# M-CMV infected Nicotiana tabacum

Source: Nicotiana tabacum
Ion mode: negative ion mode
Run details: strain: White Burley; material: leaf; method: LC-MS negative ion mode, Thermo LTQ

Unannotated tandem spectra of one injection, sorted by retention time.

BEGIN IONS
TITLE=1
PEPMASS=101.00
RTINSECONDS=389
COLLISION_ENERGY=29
100.75 100
82.87 1
81.90 2
72.71 1
END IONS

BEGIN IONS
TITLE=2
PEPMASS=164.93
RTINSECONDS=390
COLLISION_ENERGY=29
164.95 22
148.89 42
147.81 6
146.92 43
145.81 4
136.92 100
135.99 22
135.04 6
133.89 6
132.98 19
131.85 6
120.92 47
118.86 10
117.84 7
105.94 8
102.92 16
101.87 92
100.81 18
92.91 12
90.95 5
86.81 8
84.68 6
75.92 5
74.98 22
73.80 25
60.71 7
59.78 8
58.82 6
END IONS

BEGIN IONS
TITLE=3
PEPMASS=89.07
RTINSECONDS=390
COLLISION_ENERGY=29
88.78 100
70.79 1
END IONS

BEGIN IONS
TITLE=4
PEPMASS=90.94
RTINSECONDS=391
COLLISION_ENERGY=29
90.89 100
88.98 1
END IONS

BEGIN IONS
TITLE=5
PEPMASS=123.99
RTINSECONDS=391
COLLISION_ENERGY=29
123.93 100
105.94 9
104.83 42
103.77 27
96.74 6
92.91 10
91.93 10
90.94 5
79.55 86
61.81 71
60.87 9
59.89 5
END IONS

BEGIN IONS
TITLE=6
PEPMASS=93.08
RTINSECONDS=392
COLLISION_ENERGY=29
92.70 100
73.91 1
72.90 1
END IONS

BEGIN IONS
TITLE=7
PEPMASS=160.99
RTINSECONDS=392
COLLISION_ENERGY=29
160.92 16
143.84 2
142.88 20
141.90 4
133.00 67
132.22 16
130.92 93
129.98 7
128.85 4
124.94 3
117.89 2
116.74 69
114.95 12
114.07 3
112.75 19
102.82 5
100.84 100
98.84 9
96.80 20
88.82 22
86.77 8
84.76 11
82.81 9
80.73 1
74.75 2
72.77 42
70.73 4
58.82 18
END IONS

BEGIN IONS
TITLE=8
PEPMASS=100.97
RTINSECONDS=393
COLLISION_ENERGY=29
100.77 100
81.75 3
72.93 1
END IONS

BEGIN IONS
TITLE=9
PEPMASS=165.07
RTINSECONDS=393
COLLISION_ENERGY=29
164.88 25
149.94 6
148.93 46
147.94 7
146.89 40
136.99 80
135.87 24
134.94 5
134.03 11
132.79 25
132.12 13
121.00 31
119.94 8
118.93 17
117.93 9
114.63 6
103.95 6
102.88 20
101.88 100
100.78 16
92.91 15
86.85 10
84.86 6
75.95 7
74.93 21
73.87 28
60.93 8
59.91 7
END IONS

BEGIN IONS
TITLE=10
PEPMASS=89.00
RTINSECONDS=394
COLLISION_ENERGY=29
88.83 100
85.87 1
70.95 1
END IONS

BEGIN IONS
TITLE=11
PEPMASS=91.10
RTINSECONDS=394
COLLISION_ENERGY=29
90.78 100
90.06 15
END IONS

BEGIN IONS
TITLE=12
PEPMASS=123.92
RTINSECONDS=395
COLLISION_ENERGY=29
123.86 100
106.00 6
104.82 47
104.00 10
96.90 1
92.78 7
91.80 7
79.61 74
76.87 2
61.90 76
61.29 24
59.77 2
END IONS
